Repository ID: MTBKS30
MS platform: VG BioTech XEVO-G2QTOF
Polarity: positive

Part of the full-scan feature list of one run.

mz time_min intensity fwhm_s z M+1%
294.190 0.96 6.1e2 2 - -
183.069 0.96 4.4e2 2 - -
128.069 0.96 4.4e2 2 - -
130.085 0.97 6.0e2 2 - -
182.081 0.97 4.9e2 3 - -
294.003 0.97 3.9e2 2 - -
490.172 0.97 3.9e2 1 - -
738.165 0.97 3.6e2 1 - -
460.199 0.97 4.7e2 2 - -
306.005 0.97 4.1e2 2 - -
199.067 0.98 3.9e2 1 - -
162.019 0.98 4.2e2 1 - -
137.059 0.98 5.1e2 2 - -
805.168 0.98 3.6e2 1 - -
310.089 0.98 9.1e2 2 - -
307.078 0.98 5.5e2 3 - -
178.085 0.98 4.0e2 1 - -
233.058 0.98 6.1e2 2 - -
343.115 0.99 3.8e2 1 - -
202.143 0.99 6.6e2 1 - -
162.021 0.99 4.8e2 2 - -
353.142 0.99 3.8e2 2 - -
193.069 0.99 5.2e2 1 - -
351.063 1.00 4.0e2 2 - -
495.000 1.00 3.5e2 1 - -
118.086 1.00 9.6e2 3 - -
199.151 1.00 4.8e2 1 1 23
346.046 1.00 5.0e2 3 - -
405.009 1.00 4.4e2 4 - -
225.016 1.00 3.5e2 2 - -
337.088 1.00 8.5e2 1 - -
310.095 1.00 4.6e2 1 - -
495.008 1.00 9.2e2 4 - -
307.099 1.01 4.6e2 2 - -
463.061 1.01 9.3e2 3 - -
204.084 1.01 5.2e2 1 - -
216.964 1.02 4.1e2 2 - -
172.061 1.02 3.9e2 1 - -
204.086 1.03 3.8e2 4 - -
307.082 1.03 4.0e2 1 - -
128.103 1.03 3.5e2 1 - -
396.036 1.04 7.1e2 3 1 26
229.153 1.04 3.5e2 1 - -
463.059 1.04 6.1e2 1 - -
396.041 1.04 4.8e2 1 1 39
396.030 1.04 5.7e2 3 - -
383.083 1.04 4.8e2 1 - -
175.022 1.04 5.0e2 6 - -
216.967 1.05 4.5e2 5 - -
172.062 1.08 3.6e2 2 - -
131.034 1.08 5.3e2 1 - -
113.964 1.09 4.1e2 3 - -
188.092 1.09 4.1e2 1 - -
205.951 1.10 5.4e2 5 - -
210.923 1.10 4.3e2 4 - -
130.967 1.10 5.1e2 6 - -
113.961 1.11 3.7e2 4 - -
127.040 1.11 4.1e2 2 - -
344.093 1.12 3.8e2 1 - -
381.079 1.12 5.5e2 1 - -
175.024 1.12 5.3e2 5 - -
157.013 1.13 3.8e2 6 - -
113.963 1.14 4.6e2 2 - -
188.093 1.15 5.6e2 3 - -
128.950 1.16 7.2e2 3 - -
198.148 1.16 6.9e2 2 - -
160.061 1.16 3.6e2 3 - -
131.034 1.17 5.0e2 3 - -
174.074 1.20 5.0e2 2 - -
175.023 1.20 3.8e2 3 - -
202.951 1.20 1.0e3 12 - -
118.086 1.20 4.5e2 3 - -
174.076 1.21 4.4e2 4 - -
130.966 1.21 6.3e2 6 - -
256.081 1.22 6.2e2 2 - -
124.039 1.22 9.1e2 3 - -
157.013 1.22 3.9e2 7 - -
139.002 1.23 5.8e2 5 - -
130.122 1.25 1.1e3 3 - -
160.061 1.28 5.8e2 3 - -
166.086 1.28 3.6e2 2 - -
204.123 1.29 4.0e2 1 - -
160.097 1.29 9.1e2 3 - -
127.040 1.29 3.9e2 1 - -
128.107 1.29 7.8e2 2 - -
335.072 1.30 5.1e2 2 - -
98.985 1.31 3.8e2 1 - -
309.090 1.31 7.0e2 1 - -
335.075 1.32 5.2e2 3 - -
139.002 1.32 5.8e2 1 - -
182.080 1.34 6.2e2 2 - -
344.134 1.35 5.3e2 2 - -
251.073 1.36 4.8e2 1 - -
198.148 1.36 3.5e2 2 - -
335.078 1.37 3.7e2 1 - -
172.976 1.37 5.6e2 3 - -
162.022 1.38 8.7e2 3 - -
344.090 1.38 3.9e2 3 - -
310.099 1.38 4.6e2 2 - -
251.071 1.39 6.0e2 2 - -
